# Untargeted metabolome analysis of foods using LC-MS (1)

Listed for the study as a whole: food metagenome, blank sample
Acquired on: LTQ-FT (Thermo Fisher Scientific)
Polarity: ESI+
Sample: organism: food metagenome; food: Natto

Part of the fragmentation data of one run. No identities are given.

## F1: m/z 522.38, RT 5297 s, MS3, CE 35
n ProductMz abundance
1 166.307 40
2 184.120 226
3 185.140 102
4 185.952 136
5 504.453 1000

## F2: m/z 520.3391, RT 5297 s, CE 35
n ProductMz abundance
1 184.006 165
2 502.433 1000
3 503.448 325

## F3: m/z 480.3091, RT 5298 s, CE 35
n ProductMz abundance
1 339.370 458
2 419.183 54
3 462.282 1000

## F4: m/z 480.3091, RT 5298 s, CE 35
n ProductMz abundance
1 340.414 374
2 419.220 42
3 420.133 61
4 462.245 604
5 463.313 1000

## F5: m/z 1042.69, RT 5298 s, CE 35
n ProductMz abundance
1 502.459 234
2 503.417 408
3 504.412 300
4 505.526 82
5 520.387 772
6 521.364 1000
7 522.440 779
8 523.500 198
9 534.605 46
10 535.495 82
11 536.521 57
12 623.307 46
13 624.352 65
14 625.422 77

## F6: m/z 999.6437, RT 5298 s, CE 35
n ProductMz abundance
1 336.747 42
2 464.415 73
3 502.212 114
4 520.353 1000
5 566.140 172
6 679.318 251
7 811.700 212
8 828.735 82
9 983.636 58

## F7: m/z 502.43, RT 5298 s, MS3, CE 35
n ProductMz abundance
1 443.299 1000
2 444.366 130

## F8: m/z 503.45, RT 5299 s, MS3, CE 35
n ProductMz abundance
1 443.375 73
2 444.365 1000

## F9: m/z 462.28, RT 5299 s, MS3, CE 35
n ProductMz abundance
1 265.305 272
2 273.116 41
3 308.399 97
4 349.334 73
5 419.161 1000
6 444.359 101

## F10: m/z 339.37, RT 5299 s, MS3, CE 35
n ProductMz abundance
1 109.151 102
2 111.220 127
3 121.013 437
4 125.108 132
5 131.090 294
6 135.193 845
7 148.998 93
8 151.110 181
9 153.152 86
10 163.118 150
11 164.901 185
12 177.223 85
13 191.223 225
14 195.020 99
15 247.264 682
16 263.190 134
17 265.292 1000
18 321.437 146

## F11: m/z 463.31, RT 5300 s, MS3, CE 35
n ProductMz abundance
1 155.116 63
2 266.228 138
3 309.809 93
4 340.220 61
5 419.509 68
6 420.272 1000
7 445.473 99

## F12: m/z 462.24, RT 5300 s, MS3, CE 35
n ProductMz abundance
1 154.799 79
2 265.049 315
3 339.299 567
4 365.472 110
5 419.121 1000
6 449.318 72

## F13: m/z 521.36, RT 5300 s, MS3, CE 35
n ProductMz abundance
1 183.955 169
2 502.370 58
3 503.467 1000

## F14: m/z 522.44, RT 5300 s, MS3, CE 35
n ProductMz abundance
1 184.112 90
2 185.195 98
3 504.476 1000

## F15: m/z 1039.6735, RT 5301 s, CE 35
n ProductMz abundance
1 502.371 337
2 520.373 1000
3 534.496 58
4 623.486 91

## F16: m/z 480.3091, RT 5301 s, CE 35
n ProductMz abundance
1 339.357 102
2 340.377 455
3 462.280 109
4 463.258 1000

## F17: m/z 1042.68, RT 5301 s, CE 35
n ProductMz abundance
1 502.259 274
2 503.460 308
3 504.515 288
4 505.573 201
5 520.498 698
6 521.400 1000
7 522.382 593
8 523.463 370
9 534.518 96
10 536.354 59
11 623.016 49
12 624.255 95
13 983.717 93

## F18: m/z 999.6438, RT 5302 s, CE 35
n ProductMz abundance
1 363.292 79
2 385.437 88
3 464.132 188
4 496.556 45
5 502.391 112
6 520.495 1000
7 585.612 115
8 623.333 78
9 720.305 88
10 898.774 65
11 942.894 151
12 985.003 169

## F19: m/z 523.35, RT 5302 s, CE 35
n ProductMz abundance
1 184.001 126
2 186.118 55
3 503.403 40
4 504.575 387
5 505.430 1000

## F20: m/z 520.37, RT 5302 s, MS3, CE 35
n ProductMz abundance
1 184.104 169
2 502.429 1000

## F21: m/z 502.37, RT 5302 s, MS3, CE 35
n ProductMz abundance
1 443.260 1000

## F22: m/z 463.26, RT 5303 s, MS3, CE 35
n ProductMz abundance
1 265.959 127
2 293.162 69
3 309.343 156
4 364.359 47
5 418.745 48
6 420.078 1000

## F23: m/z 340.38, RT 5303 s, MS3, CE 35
n ProductMz abundance
1 100.163 102
2 110.066 144
3 112.007 146
4 120.975 1000
5 121.925 127
6 123.355 195
7 135.062 338
8 138.937 166
9 163.104 213
10 165.953 125
11 178.128 124
12 192.268 223
13 208.303 115
14 224.036 103
15 246.272 185
16 248.068 465
17 265.113 156
18 266.251 642

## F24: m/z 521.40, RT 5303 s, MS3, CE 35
n ProductMz abundance
1 184.177 235
2 233.433 76
3 503.453 1000

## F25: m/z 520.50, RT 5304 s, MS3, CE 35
n ProductMz abundance
1 184.056 614
2 401.608 127
3 444.975 186
4 502.404 1000

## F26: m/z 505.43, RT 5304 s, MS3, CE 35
n ProductMz abundance
1 445.413 496
2 446.377 1000

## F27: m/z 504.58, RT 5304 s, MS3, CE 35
n ProductMz abundance
1 177.294 43
2 444.362 268
3 445.409 1000
4 446.249 883

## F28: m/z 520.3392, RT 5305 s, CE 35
n ProductMz abundance
1 183.994 143
2 502.489 1000

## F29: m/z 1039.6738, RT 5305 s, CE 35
n ProductMz abundance
1 502.512 369
2 520.417 1000
3 534.458 64
4 623.434 97

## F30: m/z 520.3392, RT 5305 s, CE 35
n ProductMz abundance
1 184.009 154
2 185.105 44
3 503.445 1000
4 504.419 339

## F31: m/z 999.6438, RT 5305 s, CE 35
n ProductMz abundance
1 392.869 1000
2 577.209 476

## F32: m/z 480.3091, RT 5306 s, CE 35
n ProductMz abundance
1 339.328 128
2 340.350 462
3 420.188 58
4 462.550 257
5 463.251 1000

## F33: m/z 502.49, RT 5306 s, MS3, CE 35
n ProductMz abundance
1 443.331 1000

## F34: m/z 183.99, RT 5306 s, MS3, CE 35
n ProductMz abundance
1 60.029 41
2 85.906 1000
3 124.912 347
4 166.054 182

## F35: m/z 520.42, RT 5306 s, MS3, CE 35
n ProductMz abundance
1 184.051 215
2 502.443 1000

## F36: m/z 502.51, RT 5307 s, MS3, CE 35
n ProductMz abundance
1 443.328 1000

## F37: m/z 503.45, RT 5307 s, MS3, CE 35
n ProductMz abundance
1 443.471 217
2 444.304 1000
3 445.279 49

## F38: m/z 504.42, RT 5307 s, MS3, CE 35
n ProductMz abundance
1 444.426 256
2 445.361 1000

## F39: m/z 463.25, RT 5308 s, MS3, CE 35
n ProductMz abundance
1 179.960 43
2 241.274 47
3 265.223 62
4 266.390 169
5 308.489 41
6 309.566 87
7 365.556 62
8 420.101 1000
9 420.795 48
10 445.517 75

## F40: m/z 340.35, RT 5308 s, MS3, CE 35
n ProductMz abundance
1 104.535 138
2 107.145 187
3 121.197 188
4 136.149 257
5 139.164 186
6 149.373 108
7 164.388 141
8 172.351 155
9 177.484 354
10 195.126 143
11 205.197 346
12 222.462 98
13 244.477 318
14 247.184 659
15 248.058 469
16 262.271 138
17 266.181 1000
18 286.071 287

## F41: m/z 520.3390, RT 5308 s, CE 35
n ProductMz abundance
1 184.001 170
2 502.449 1000

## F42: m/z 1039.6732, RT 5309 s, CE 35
n ProductMz abundance
1 502.486 367
2 520.401 1000
3 534.535 80
4 623.449 99

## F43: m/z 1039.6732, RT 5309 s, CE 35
n ProductMz abundance
1 502.439 343
2 503.485 91
3 520.396 1000
4 521.357 303
5 534.495 65
6 623.413 128

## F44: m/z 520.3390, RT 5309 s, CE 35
n ProductMz abundance
1 184.025 122
2 503.444 1000
3 504.456 153

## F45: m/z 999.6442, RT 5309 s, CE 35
n ProductMz abundance
1 657.847 1000
2 867.380 382

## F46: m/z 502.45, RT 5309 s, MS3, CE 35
n ProductMz abundance
1 443.359 1000

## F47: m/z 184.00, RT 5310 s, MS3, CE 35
n ProductMz abundance
1 59.943 54
2 86.022 1000
3 124.956 603

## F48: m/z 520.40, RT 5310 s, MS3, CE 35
n ProductMz abundance
1 183.937 133
2 502.432 1000

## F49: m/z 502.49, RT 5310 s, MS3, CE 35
n ProductMz abundance
1 307.288 47
2 443.370 1000

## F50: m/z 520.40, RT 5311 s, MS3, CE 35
n ProductMz abundance
1 183.956 231
2 502.428 1000

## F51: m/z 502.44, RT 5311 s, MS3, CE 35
n ProductMz abundance
1 163.124 77
2 307.449 67
3 320.232 50
4 443.270 1000
5 444.152 119

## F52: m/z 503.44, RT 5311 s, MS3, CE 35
n ProductMz abundance
1 443.548 281
2 444.348 1000
3 445.439 51

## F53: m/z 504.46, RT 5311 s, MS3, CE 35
n ProductMz abundance
1 444.257 139
2 445.400 1000

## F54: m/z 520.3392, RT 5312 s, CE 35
n ProductMz abundance
1 184.097 139
2 502.536 1000

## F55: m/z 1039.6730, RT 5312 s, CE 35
n ProductMz abundance
1 502.410 366
2 503.455 64
3 520.388 1000
4 521.377 166
5 534.502 72
6 623.354 104

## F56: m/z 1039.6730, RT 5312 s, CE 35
n ProductMz abundance
1 502.436 312
2 503.462 403
3 504.548 92
4 520.425 900
5 521.390 1000
6 522.497 274
7 534.422 49
8 535.446 90
9 623.354 73
10 624.324 146

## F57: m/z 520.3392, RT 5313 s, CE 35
n ProductMz abundance
1 184.025 177
2 186.066 44
3 502.550 64
4 503.504 594
5 504.554 1000

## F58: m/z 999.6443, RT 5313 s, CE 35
n ProductMz abundance
1 672.662 371
2 699.957 330
3 781.658 1000
4 856.812 788
5 858.980 166

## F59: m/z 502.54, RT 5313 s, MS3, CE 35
n ProductMz abundance
1 443.339 1000

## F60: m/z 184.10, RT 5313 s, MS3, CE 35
n ProductMz abundance
1 86.007 1000
2 124.900 205
3 166.143 239
